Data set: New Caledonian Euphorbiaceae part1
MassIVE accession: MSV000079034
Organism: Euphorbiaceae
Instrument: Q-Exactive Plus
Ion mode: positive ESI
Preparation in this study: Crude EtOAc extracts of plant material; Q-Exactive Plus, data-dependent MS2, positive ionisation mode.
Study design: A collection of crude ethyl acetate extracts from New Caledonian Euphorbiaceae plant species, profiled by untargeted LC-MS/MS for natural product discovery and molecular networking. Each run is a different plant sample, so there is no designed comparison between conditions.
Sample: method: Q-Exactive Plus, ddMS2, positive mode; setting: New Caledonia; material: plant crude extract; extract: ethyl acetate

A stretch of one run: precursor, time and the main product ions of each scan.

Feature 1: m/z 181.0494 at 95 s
<pre>
<61.0113, 5>
<65.0392, 13>
<67.0548, 6>
<79.0219, 5>
<79.0547, 5>
<84.9602, 9>
<85.0289, 6>
<93.0338, 13>
<95.0496, 4>
<97.0652, 8>
<110.0363, 4>
<111.0443, 5>
<121.0285, 33>
<125.0598, 7>
<149.0233, 15>
<152.9515, 6>
<153.0545, 71>
<157.0112, 6>
<167.0340, 4>
<171.0650, 16>
<174.9855, 6>
<181.0494, 100>
</pre>

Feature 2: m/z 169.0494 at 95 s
<pre>
<61.0113, 6>
<65.0394, 5>
<68.9976, 5>
<79.0218, 6>
<81.0341, 8>
<81.0703, 8>
<83.0495, 6>
<93.0339, 9>
<95.0858, 11>
<105.0701, 6>
<109.0287, 46>
<109.0654, 5>
<111.0443, 17>
<123.0806, 16>
<125.0598, 11>
<126.0311, 14>
<127.0391, 32>
<134.9199, 11>
<141.0546, 100>
<151.0753, 17>
<155.0340, 13>
<169.0495, 42>
</pre>

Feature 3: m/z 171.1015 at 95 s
<pre>
<57.0342, 4>
<67.0548, 42>
<72.0450, 3>
<73.0290, 7>
<79.0547, 19>
<81.0704, 39>
<83.0496, 4>
<89.0714, 4>
<107.0858, 100>
<108.0891, 4>
<109.0287, 4>
<109.1014, 24>
<111.0443, 42>
<125.0234, 2>
<125.0962, 14>
<127.0391, 5>
<135.0804, 13>
<139.0390, 2>
<153.0182, 4>
<153.0910, 81>
<154.0941, 4>
<171.1015, 43>
</pre>

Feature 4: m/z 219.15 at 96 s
<pre>
<58.0658, 100>
<131.0858, 4>
<134.9562, 2>
<157.0647, 2>
<159.0803, 4>
<174.0694, 6>
<174.0913, 59>
<175.0753, 2>
<175.0945, 4>
<189.0910, 13>
<192.9613, 3>
<201.0909, 6>
</pre>

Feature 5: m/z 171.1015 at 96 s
<pre>
<57.0341, 4>
<67.0548, 49>
<68.0581, 4>
<73.0289, 9>
<79.0547, 22>
<81.0703, 41>
<82.0736, 5>
<83.0496, 4>
<89.0714, 3>
<107.0857, 100>
<108.0890, 16>
<109.1013, 27>
<110.1046, 4>
<111.0442, 42>
<112.0475, 4>
<125.0961, 14>
<130.9664, 3>
<135.0803, 12>
<148.9769, 4>
<153.0908, 79>
<154.0942, 16>
<171.1014, 41>
</pre>

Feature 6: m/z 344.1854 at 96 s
<pre>
<58.0658, 100>
<137.0596, 32>
<143.0490, 13>
<151.0752, 12>
<175.0752, 34>
<177.0910, 3>
<192.1012, 2>
<239.1062, 2>
<241.1221, 2>
<267.1011, 5>
<269.1170, 3>
<299.1274, 15>
<301.1426, 4>
<312.1599, 2>
<344.1852, 43>
</pre>

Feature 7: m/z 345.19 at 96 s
<pre>
<58.0658, 100>
<59.0691, 4>
<137.0596, 33>
<138.0629, 4>
<143.0490, 13>
<151.0752, 12>
<175.0752, 30>
<176.0785, 5>
<177.0912, 2>
<192.1018, 3>
<193.1093, 2>
<239.1066, 2>
<241.1219, 2>
<267.1014, 4>
<269.1169, 3>
<299.1275, 11>
<300.1307, 4>
<301.1431, 4>
<345.1887, 12>
</pre>

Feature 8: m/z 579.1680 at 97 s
<pre>
<133.1788, 5>
<167.0701, 6>
<175.0361, 10>
<237.0731, 29>
<260.9667, 7>
<297.0141, 6>
<333.1265, 6>
<360.9637, 29>
<365.0848, 7>
<579.1683, 100>
</pre>

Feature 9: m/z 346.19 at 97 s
<pre>
<58.0657, 100>
<59.0628, 2>
<59.0691, 18>
<137.0594, 22>
<138.0628, 16>
<143.0488, 8>
<144.0522, 7>
<151.0750, 8>
<152.0784, 6>
<175.0751, 17>
<176.0784, 20>
<177.0788, 3>
<193.1065, 2>
<240.1093, 2>
<268.1043, 4>
<270.1198, 3>
<300.1304, 13>
<301.1335, 4>
<302.1463, 4>
<346.1909, 12>
</pre>

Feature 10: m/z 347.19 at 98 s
<pre>
<58.0658, 100>
<59.0692, 27>
<137.0596, 18>
<138.0629, 17>
<139.0647, 9>
<143.0491, 7>
<144.0525, 7>
<145.0550, 4>
<151.0754, 6>
<152.0786, 6>
<153.0807, 4>
<175.0753, 13>
<176.0786, 18>
<177.0807, 15>
<243.1293, 2>
<269.1078, 4>
<271.1234, 3>
<300.1303, 2>
<301.1337, 16>
<302.1374, 3>
<303.1499, 5>
<347.1945, 10>
</pre>

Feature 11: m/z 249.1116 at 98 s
<pre>
<129.0697, 22>
<131.0854, 31>
<143.0851, 11>
<144.0565, 9>
<145.0643, 8>
<157.0644, 17>
<159.0802, 80>
<161.0958, 24>
<170.0723, 9>
<171.0799, 12>
<173.0597, 7>
<187.0751, 57>
<188.0795, 8>
<188.9241, 7>
<189.0907, 33>
<198.0671, 7>
<199.0752, 10>
<203.0704, 6>
<204.0781, 38>
<216.0783, 12>
<231.1014, 18>
<249.1118, 100>
</pre>

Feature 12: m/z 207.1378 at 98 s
<pre>
<67.0548, 14>
<85.0652, 12>
<93.0702, 7>
<95.0858, 100>
<105.0701, 12>
<107.0857, 21>
<113.0597, 5>
<119.0856, 28>
<121.1012, 17>
<123.0805, 74>
<123.1166, 12>
<133.1013, 6>
<137.0960, 5>
<147.0802, 8>
<147.1167, 17>
<149.0959, 41>
<161.0596, 23>
<161.0960, 10>
<161.1324, 26>
<165.1273, 12>
<189.1273, 21>
<207.1378, 26>
</pre>

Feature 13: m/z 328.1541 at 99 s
<pre>
<58.0650, 2>
<151.0752, 5>
<165.0899, 2>
<166.0857, 2>
<167.0330, 1>
<178.0856, 3>
<268.1328, 1>
<296.1281, 3>
<298.1073, 25>
<299.1110, 2>
<312.1224, 7>
<313.1306, 51>
<314.1342, 4>
<328.1542, 100>
</pre>

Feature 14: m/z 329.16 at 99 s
<pre>
<58.0658, 9>
<107.0494, 4>
<151.0752, 12>
<165.0912, 4>
<166.0856, 4>
<167.0339, 7>
<178.0863, 6>
<296.1281, 6>
<298.1072, 55>
<299.1112, 15>
<312.1231, 14>
<313.1306, 100>
<314.1340, 33>
<329.1574, 67>
</pre>

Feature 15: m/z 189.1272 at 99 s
<pre>
<69.0341, 8>
<79.0217, 5>
<105.0701, 10>
<119.0857, 26>
<129.0697, 5>
<131.0857, 8>
<133.0645, 4>
<133.1013, 11>
<143.0861, 4>
<144.9474, 6>
<145.1007, 4>
<147.0802, 18>
<147.1168, 20>
<156.0931, 13>
<159.1170, 4>
<160.0881, 4>
<161.0595, 10>
<161.0961, 18>
<161.1325, 22>
<171.1167, 25>
<174.1038, 23>
<189.1273, 100>
</pre>

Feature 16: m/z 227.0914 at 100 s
<pre>
<55.0185, 5>
<73.0290, 39>
<114.0912, 5>
<123.0439, 11>
<140.0467, 37>
<155.0704, 34>
<167.0036, 5>
<167.0708, 2>
<181.0495, 100>
<181.0851, 5>
<182.0532, 6>
<209.0810, 14>
</pre>

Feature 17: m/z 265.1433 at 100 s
<pre>
<69.0341, 39>
<93.0702, 38>
<95.0497, 47>
<105.0702, 42>
<109.0650, 25>
<111.0444, 36>
<119.0856, 60>
<121.0654, 34>
<123.0803, 24>
<131.0857, 36>
<135.0805, 78>
<145.1013, 35>
<147.0803, 50>
<159.0806, 46>
<159.1171, 43>
<161.0961, 49>
<165.0911, 35>
<173.0959, 28>
<175.0756, 100>
<175.1118, 43>
<187.1115, 49>
<201.1270, 47>
</pre>

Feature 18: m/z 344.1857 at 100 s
<pre>
<58.0658, 100>
<137.0597, 31>
<143.0491, 13>
<151.0754, 11>
<175.0753, 33>
<177.0913, 4>
<192.1016, 3>
<239.1062, 3>
<267.1006, 4>
<269.1177, 3>
<299.1277, 16>
<301.1435, 5>
<344.1855, 42>
</pre>

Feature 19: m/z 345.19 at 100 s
<pre>
<58.0658, 100>
<59.0692, 5>
<137.0597, 29>
<138.0630, 3>
<143.0492, 11>
<151.0753, 11>
<175.0754, 29>
<176.0787, 5>
<177.0911, 3>
<192.1016, 3>
<193.1092, 2>
<241.1223, 2>
<267.1016, 3>
<269.1177, 3>
<299.1275, 11>
<300.1316, 4>
<301.1433, 4>
<345.1891, 12>
</pre>

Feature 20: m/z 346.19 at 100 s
<pre>
<58.0658, 100>
<59.0629, 3>
<59.0692, 19>
<137.0597, 22>
<138.0630, 16>
<139.0648, 2>
<143.0491, 7>
<144.0525, 7>
<151.0754, 8>
<152.0786, 6>
<175.0753, 17>
<176.0787, 21>
<177.0784, 2>
<193.1069, 2>
<240.1105, 2>
<242.1254, 2>
<268.1049, 5>
<270.1207, 3>
<300.1311, 13>
<301.1339, 4>
<302.1467, 4>
<346.1914, 12>
</pre>

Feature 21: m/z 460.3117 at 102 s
<pre>
<63.9161, 32>
<87.0445, 4>
<89.0601, 100>
<133.0856, 28>
<177.1140, 3>
<205.0471, 56>
<266.0759, 4>
</pre>

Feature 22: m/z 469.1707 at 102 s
<pre>
<55.0183, 2>
<95.0494, 26>
<114.0914, 3>
<123.0441, 100>
<124.0470, 2>
<137.0594, 4>
<140.0464, 13>
<153.0180, 8>
<155.0701, 92>
<156.0736, 4>
<165.0547, 8>
<167.0702, 25>
<177.0545, 5>
<179.0705, 3>
<180.0779, 4>
<181.0493, 25>
<183.0651, 76>
<184.0688, 3>
<193.0496, 4>
<195.0648, 3>
<208.0732, 23>
<209.0798, 2>
</pre>

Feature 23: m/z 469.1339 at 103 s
<pre>
<81.0342, 3>
<85.0289, 4>
<95.0495, 16>
<109.0287, 5>
<123.0442, 66>
<127.0389, 4>
<137.0596, 4>
<139.0392, 5>
<140.0469, 9>
<153.0181, 100>
<154.0626, 23>
<155.0702, 67>
<165.0547, 10>
<167.0704, 15>
<171.0289, 4>
<181.0493, 21>
<183.0653, 44>
<208.0729, 11>
<217.0867, 8>
<245.0816, 9>
<317.0847, 4>
<469.1310, 4>
</pre>

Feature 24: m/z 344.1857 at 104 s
<pre>
<58.0658, 100>
<114.0913, 5>
<137.0597, 35>
<143.0491, 12>
<151.0753, 11>
<175.0754, 33>
<177.0916, 3>
<192.1017, 3>
<193.1086, 2>
<206.1152, 2>
<228.1593, 2>
<235.0755, 2>
<239.1063, 4>
<241.1219, 3>
<267.1009, 6>
<269.1174, 4>
<299.1279, 16>
<301.1437, 4>
<344.1854, 41>
</pre>

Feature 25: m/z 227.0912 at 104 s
<pre>
<55.0185, 4>
<69.0703, 3>
<73.0290, 38>
<114.0917, 6>
<123.0442, 7>
<140.0467, 39>
<155.0701, 34>
<167.0700, 3>
<179.0333, 6>
<181.0494, 100>
<181.0846, 4>
<182.0536, 6>
<209.0806, 17>
</pre>

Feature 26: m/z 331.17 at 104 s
<pre>
<137.0597, 26>
<138.0631, 4>
<143.0491, 12>
<151.0753, 6>
<175.0753, 22>
<176.0788, 4>
<192.1018, 100>
<193.1054, 16>
<267.1020, 3>
<299.1276, 6>
<300.1322, 3>
<331.1727, 2>
</pre>

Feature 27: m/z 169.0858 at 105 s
<pre>
<55.0185, 5>
<63.9417, 4>
<67.0547, 3>
<68.9976, 9>
<79.0546, 7>
<81.0340, 4>
<81.0703, 15>
<83.0495, 13>
<83.0859, 3>
<95.0494, 3>
<95.0858, 25>
<105.0701, 10>
<107.0493, 12>
<109.0286, 55>
<109.0651, 5>
<111.0443, 2>
<123.0805, 35>
<127.0390, 100>
<133.0648, 6>
<141.0545, 8>
<151.0752, 43>
<169.0858, 70>
</pre>

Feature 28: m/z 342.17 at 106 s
<pre>
<58.0658, 18>
<81.0339, 3>
<137.0598, 7>
<140.0459, 3>
<181.0492, 42>
<190.0860, 40>
<192.1016, 100>
<193.1050, 5>
<205.1094, 69>
<206.1125, 5>
<237.0906, 6>
<265.0855, 41>
<266.0899, 3>
<297.1116, 24>
<342.1711, 14>
</pre>

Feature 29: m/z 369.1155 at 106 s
<pre>
<153.0179, 5>
<169.0491, 5>
<170.0577, 4>
<175.0388, 6>
<185.0422, 14>
<191.0311, 100>
<192.0388, 22>
<193.9652, 3>
<197.9648, 4>
<207.0642, 16>
<224.9485, 4>
<226.8903, 3>
<262.9988, 4>
<336.9848, 3>
<354.0910, 26>
<369.1137, 49>
</pre>

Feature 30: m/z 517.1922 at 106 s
<pre>
<81.0338, 3>
<85.0286, 6>
<97.0281, 2>
<107.0859, 5>
<127.0390, 4>
<153.0181, 100>
<153.0903, 14>
<164.9388, 2>
<171.0286, 5>
<171.1011, 21>
<201.0557, 2>
<395.8275, 3>
</pre>

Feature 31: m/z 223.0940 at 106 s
<pre>
<55.9351, 13>
<61.0112, 8>
<62.0191, 100>
<71.9299, 18>
<72.9376, 8>
<90.9480, 9>
<93.0703, 3>
<105.9169, 4>
<118.9248, 10>
<134.9557, 3>
<136.9354, 7>
<151.9590, 3>
<155.9751, 12>
<156.9828, 3>
<161.0961, 3>
<177.0544, 3>
<177.9562, 10>
<178.9462, 7>
<196.9575, 3>
<205.1214, 3>
<208.0368, 7>
<223.0942, 9>
</pre>

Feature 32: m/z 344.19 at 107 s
<pre>
<58.0658, 100>
<137.0596, 31>
<143.0490, 13>
<151.0752, 12>
<175.0752, 31>
<177.0907, 3>
<181.0494, 5>
<192.1018, 3>
<193.1086, 3>
<234.0633, 2>
<238.0942, 3>
<239.1065, 3>
<241.1216, 2>
<265.0852, 10>
<266.0890, 42>
<267.0931, 10>
<269.1180, 3>
<297.1122, 2>
<298.1153, 19>
<299.1262, 17>
<301.1425, 4>
<344.1851, 41>
</pre>

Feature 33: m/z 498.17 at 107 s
<pre>
<96.0809, 3>
<114.0915, 57>
<131.1183, 3>
<153.0179, 5>
<171.0414, 7>
<172.0481, 3>
<185.0419, 10>
<209.1650, 4>
<226.1912, 4>
<227.1750, 11>
<228.1587, 4>
<244.2018, 4>
<294.0711, 5>
<334.1022, 3>
<335.1098, 100>
<336.1132, 33>
<337.1163, 3>
<340.2583, 4>
<498.1665, 11>
</pre>

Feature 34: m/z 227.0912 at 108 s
<pre>
<85.0653, 14>
<91.0546, 3>
<93.0702, 10>
<97.0650, 4>
<121.0649, 83>
<122.0681, 5>
<123.0441, 4>
<131.0855, 7>
<140.0467, 16>
<149.0596, 33>
<149.0958, 11>
<155.0701, 12>
<159.0553, 7>
<163.1116, 3>
<167.1060, 5>
<177.0545, 100>
<178.0580, 6>
<181.0504, 5>
<181.0857, 43>
<191.1069, 8>
<209.0807, 4>
<209.1166, 5>
</pre>

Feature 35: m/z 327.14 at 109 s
<pre>
<63.9955, 5>
<149.0594, 4>
<176.0703, 2>
<178.0858, 2>
<310.1073, 10>
<311.1147, 80>
<312.1182, 26>
<327.1416, 100>
</pre>

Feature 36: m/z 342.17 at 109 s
<pre>
<58.0658, 9>
<64.9614, 2>
<181.0494, 17>
<192.1017, 12>
<233.0595, 4>
<237.0914, 5>
<265.0856, 100>
<266.0893, 8>
<282.0891, 3>
<297.1117, 43>
<298.1141, 4>
<342.1695, 4>
</pre>

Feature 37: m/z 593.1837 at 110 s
<pre>
<96.9204, 6>
<112.9832, 6>
<150.0839, 5>
<154.1244, 6>
<201.0374, 6>
<205.0470, 100>
<220.0334, 9>
<234.0856, 11>
<250.0815, 7>
<251.0882, 35>
<255.0695, 6>
<279.0338, 7>
<351.1060, 6>
<365.0828, 26>
<418.6573, 6>
<431.1684, 9>
<436.2098, 5>
<448.0071, 6>
<464.8966, 6>
<517.1323, 6>
<549.4774, 7>
<593.1812, 41>
</pre>

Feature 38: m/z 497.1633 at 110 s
<pre>
<114.0915, 13>
<132.1512, 2>
<137.0613, 3>
<152.0320, 2>
<185.0419, 3>
<281.7766, 2>
<294.0691, 2>
<335.1097, 100>
<497.1607, 32>
</pre>

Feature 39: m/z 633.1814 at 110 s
<pre>
<64.9975, 3>
<81.0340, 3>
<109.0285, 3>
<123.0441, 10>
<139.0389, 16>
<140.0474, 3>
<147.0442, 2>
<149.0595, 2>
<151.0389, 8>
<153.0182, 8>
<155.0699, 4>
<163.0387, 3>
<165.0546, 3>
<177.0544, 12>
<181.0493, 100>
<182.0532, 4>
<325.0914, 2>
</pre>

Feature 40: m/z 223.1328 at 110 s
<pre>
<55.0549, 6>
<62.0191, 22>
<69.0341, 9>
<93.0702, 6>
<105.0702, 5>
<107.0856, 4>
<109.0651, 7>
<121.0649, 17>
<123.0804, 6>
<133.1011, 19>
<135.0803, 22>
<137.0596, 6>
<145.1013, 5>
<159.1166, 11>
<161.0960, 100>
<162.0992, 6>
<163.0752, 9>
<177.1273, 13>
<179.1065, 33>
<187.1116, 10>
<205.1221, 12>
<223.1323, 16>
</pre>

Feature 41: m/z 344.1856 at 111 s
<pre>
<58.0658, 100>
<81.0339, 4>
<107.0495, 3>
<137.0596, 30>
<143.0491, 10>
<151.0752, 12>
<175.0753, 31>
<177.0914, 3>
<181.0495, 15>
<182.0530, 6>
<192.1022, 5>
<193.1076, 3>
<266.0887, 6>
<267.1011, 5>
<269.1170, 3>
<298.1144, 3>
<299.1274, 16>
<301.1427, 5>
<312.1593, 2>
<344.1855, 44>
</pre>

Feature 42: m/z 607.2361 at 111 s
<pre>
<189.0521, 46>
<190.0596, 6>
<429.1525, 7>
<430.1585, 3>
<444.1756, 20>
<445.1832, 100>
<446.1862, 11>
<607.2362, 29>
</pre>

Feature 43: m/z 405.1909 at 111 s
<pre>
<107.0494, 7>
<131.0492, 6>
<133.0650, 5>
<137.0596, 2>
<145.0648, 2>
<151.0755, 3>
<161.0597, 11>
<163.0753, 13>
<167.0702, 100>
<168.0732, 4>
<175.0758, 2>
<181.0858, 5>
<187.0751, 3>
<193.0859, 14>
<219.1009, 3>
</pre>

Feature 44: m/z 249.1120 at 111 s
<pre>
<129.0700, 21>
<131.0856, 36>
<143.0854, 8>
<144.0569, 7>
<145.0648, 8>
<157.0647, 18>
<159.0804, 74>
<161.0960, 24>
<169.0760, 7>
<170.0721, 8>
<171.0802, 18>
<173.0598, 7>
<187.0753, 54>
<189.0909, 30>
<199.0752, 9>
<203.0706, 6>
<204.0780, 39>
<205.0847, 7>
<216.0781, 13>
<221.1169, 7>
<231.1015, 23>
<249.1120, 100>
</pre>

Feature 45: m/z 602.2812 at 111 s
<pre>
<107.0496, 2>
<131.0493, 4>
<137.0599, 2>
<145.0648, 2>
<147.0437, 3>
<151.0756, 4>
<161.0598, 8>
<163.0752, 20>
<167.0702, 100>
<168.0737, 4>
<173.0595, 2>
<179.0702, 3>
<181.0858, 6>
<187.0755, 4>
<193.0858, 25>
<201.0904, 4>
<219.1019, 2>
<233.1165, 5>
<237.1115, 4>
<249.1116, 5>
<250.1149, 4>
<323.1280, 3>
</pre>

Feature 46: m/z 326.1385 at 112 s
<pre>
<81.0339, 2>
<103.0545, 4>
<114.0915, 4>
<121.0650, 3>
<131.0490, 9>
<133.0648, 16>
<135.0804, 4>
<137.0597, 40>
<145.0646, 3>
<149.0600, 1>
<151.0754, 5>
<163.0753, 24>
<166.1223, 1>
<175.0755, 1>
<181.0498, 3>
<194.1176, 1>
<263.1062, 1>
<310.1067, 3>
<311.1146, 19>
<312.1177, 1>
<326.1385, 100>
</pre>

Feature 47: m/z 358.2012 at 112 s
<pre>
<58.0658, 100>
<137.0596, 33>
<143.0492, 3>
<151.0753, 17>
<158.0724, 2>
<163.0752, 2>
<165.0910, 5>
<174.0675, 4>
<175.0753, 6>
<177.0909, 2>
<189.0909, 39>
<190.0948, 2>
<206.1175, 4>
<207.1252, 3>
<281.1168, 2>
<282.1245, 4>
<283.1320, 3>
<298.1196, 3>
<313.1431, 21>
<315.1588, 4>
<358.2012, 36>
</pre>

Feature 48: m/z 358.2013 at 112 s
<pre>
<58.0658, 100>
<59.0692, 6>
<137.0597, 31>
<138.0630, 4>
<143.0492, 3>
<151.0754, 16>
<152.0789, 3>
<165.0910, 4>
<174.0675, 4>
<175.0753, 5>
<189.0910, 36>
<190.0945, 9>
<206.1174, 3>
<207.1248, 4>
<281.1175, 2>
<282.1240, 4>
<283.1307, 3>
<298.1195, 2>
<313.1434, 15>
<314.1468, 7>
<315.1583, 3>
<358.2013, 25>
</pre>

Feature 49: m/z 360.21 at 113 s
<pre>
<58.0658, 100>
<59.0629, 2>
<59.0692, 17>
<137.0597, 24>
<138.0631, 15>
<151.0754, 10>
<152.0787, 8>
<165.0912, 2>
<166.0944, 3>
<174.0676, 3>
<175.0737, 4>
<176.0787, 3>
<189.0910, 19>
<190.0944, 25>
<191.0960, 4>
<207.1223, 3>
<283.1285, 3>
<299.1229, 3>
<314.1468, 16>
<315.1492, 5>
<316.1619, 3>
<360.2075, 10>
</pre>

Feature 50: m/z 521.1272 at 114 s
<pre>
<101.1093, 11>
<125.1072, 10>
<191.0310, 26>
<192.0035, 21>
<193.1268, 12>
<206.0549, 53>
<207.0633, 14>
<238.7903, 10>
<377.0370, 12>
<521.1267, 100>
</pre>

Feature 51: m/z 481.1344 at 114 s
<pre>
<63.9317, 7>
<85.0290, 7>
<103.0395, 4>
<153.0183, 100>
<154.0217, 3>
<171.0292, 3>
<178.0628, 3>
<194.0569, 2>
<197.0810, 2>
<209.0806, 4>
<219.0650, 2>
<220.0735, 2>
<221.0812, 5>
<223.0966, 2>
<232.0731, 3>
<247.0968, 11>
<255.0498, 5>
<275.0914, 17>
<293.1020, 3>
</pre>

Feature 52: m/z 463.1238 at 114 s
<pre>
<153.0183, 100>
<154.0217, 4>
<183.0648, 2>
<192.0778, 2>
<204.0779, 2>
<211.0607, 2>
<216.0786, 2>
<221.0808, 4>
<223.0966, 3>
<232.0732, 5>
<236.0679, 2>
<247.0965, 15>
<249.0749, 3>
<275.0914, 21>
<276.0951, 2>
<278.0790, 2>
<293.1021, 4>
</pre>

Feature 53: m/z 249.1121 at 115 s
<pre>
<129.0700, 23>
<131.0857, 34>
<141.0699, 7>
<143.0858, 10>
<145.0647, 7>
<157.0649, 17>
<159.0805, 81>
<161.0963, 25>
<169.0762, 6>
<171.0805, 21>
<175.0755, 6>
<187.0754, 56>
<188.0813, 6>
<189.0911, 28>
<198.0677, 6>
<199.0752, 10>
<203.0704, 6>
<204.0783, 41>
<216.0786, 13>
<221.1171, 8>
<231.1015, 21>
<249.1123, 100>
</pre>

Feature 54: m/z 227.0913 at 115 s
<pre>
<79.0548, 5>
<109.0650, 10>
<114.0916, 13>
<135.0445, 7>
<137.0599, 12>
<139.0754, 31>
<140.0466, 5>
<151.0757, 6>
<152.0465, 10>
<155.0702, 13>
<163.0390, 8>
<166.0626, 30>
<167.0044, 6>
<167.0703, 100>
<168.0742, 7>
<178.0626, 79>
<181.0495, 10>
<181.0858, 22>
<183.0655, 6>
<195.0654, 15>
<196.0728, 8>
<209.0809, 32>
</pre>

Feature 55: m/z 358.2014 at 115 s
<pre>
<58.0659, 100>
<137.0598, 39>
<143.0494, 3>
<151.0753, 17>
<163.0754, 3>
<165.0911, 4>
<174.0678, 5>
<175.0753, 6>
<189.0911, 42>
<193.1057, 3>
<206.1175, 5>
<207.1257, 3>
<281.1172, 3>
<282.1256, 6>
<283.1329, 3>
<298.1199, 4>
<313.1435, 20>
<315.1597, 5>
<358.2013, 42>
</pre>

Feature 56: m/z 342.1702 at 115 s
<pre>
<176.0707, 2>
<178.0863, 100>
<179.0898, 4>
<192.1020, 3>
<251.1066, 6>
<279.1017, 14>
<311.1277, 2>
<342.1700, 27>
</pre>

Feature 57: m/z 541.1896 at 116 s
<pre>
<153.0543, 5>
<169.0477, 3>
<175.0752, 3>
<177.0517, 4>
<185.0418, 10>
<185.0818, 8>
<212.9969, 21>
<219.1025, 4>
<232.0702, 5>
<233.0781, 54>
<236.9971, 5>
<243.0840, 4>
<248.9972, 3>
<263.0107, 3>
<331.1003, 100>
<332.1019, 5>
<364.0356, 9>
<374.7059, 3>
<379.0619, 19>
<395.1306, 15>
<479.8388, 3>
<541.1900, 49>
</pre>

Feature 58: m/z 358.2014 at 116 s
<pre>
<58.0658, 100>
<59.0691, 5>
<137.0596, 33>
<138.0630, 5>
<143.0489, 2>
<151.0753, 16>
<152.0785, 3>
<165.0906, 4>
<174.0673, 4>
<175.0752, 4>
<189.0909, 33>
<190.0942, 9>
<206.1176, 3>
<207.1247, 3>
<282.1245, 4>
<283.1300, 3>
<313.1432, 15>
<314.1467, 8>
<315.1580, 3>
<358.2010, 25>
</pre>

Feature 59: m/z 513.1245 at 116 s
<pre>
<85.0652, 4>
<95.0858, 3>
<109.1011, 4>
<125.0599, 9>
<153.0546, 59>
<154.0623, 11>
<169.0132, 2>
<169.0495, 16>
<170.0563, 3>
<183.1742, 3>
<184.0732, 17>
<185.0807, 100>
<186.0847, 2>
</pre>

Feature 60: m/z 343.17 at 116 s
<pre>
<58.0658, 6>
<81.0339, 2>
<137.0597, 7>
<175.0752, 6>
<178.0861, 100>
<179.0896, 22>
<181.0492, 11>
<192.1020, 2>
<251.1064, 12>
<252.1097, 5>
<279.1013, 23>
<280.1051, 12>
<296.1036, 2>
<311.1270, 3>
<343.1729, 11>
</pre>

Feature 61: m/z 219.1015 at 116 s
<pre>
<64.9453, 6>
<67.0548, 9>
<81.0703, 12>
<83.0861, 6>
<85.0653, 14>
<95.0858, 21>
<109.1015, 26>
<129.0700, 15>
<131.0856, 28>
<141.0698, 16>
<157.0648, 20>
<158.0730, 7>
<159.0803, 32>
<169.0645, 15>
<174.0675, 43>
<175.0752, 13>
<186.0675, 12>
<189.0909, 100>
<190.0936, 7>
<191.1065, 7>
<201.0909, 41>
<219.1013, 42>
</pre>

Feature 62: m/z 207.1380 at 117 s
<pre>
<67.0548, 16>
<85.0652, 13>
<93.0703, 10>
<95.0859, 100>
<105.0702, 13>
<107.0857, 21>
<119.0493, 11>
<119.0857, 37>
<121.1013, 21>
<123.0805, 94>
<123.1170, 10>
<133.1010, 8>
<137.0963, 9>
<147.0439, 9>
<147.0802, 9>
<147.1165, 18>
<149.0960, 54>
<161.1323, 35>
<165.1272, 15>
<184.9688, 12>
<189.1273, 29>
<207.1378, 37>
</pre>

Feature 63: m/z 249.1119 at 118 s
<pre>
<129.0701, 25>
<131.0854, 36>
<141.0695, 7>
<143.0853, 9>
<157.0644, 19>
<159.0804, 78>
<161.0959, 24>
<169.0760, 6>
<170.0728, 8>
<171.0803, 18>
<173.0591, 6>
<175.0750, 7>
<187.0751, 51>
<188.0805, 6>
<189.0909, 25>
<199.0748, 8>
<203.0703, 7>
<204.0777, 33>
<216.0773, 13>
<221.1168, 8>
<231.1010, 20>
<249.1118, 100>
</pre>
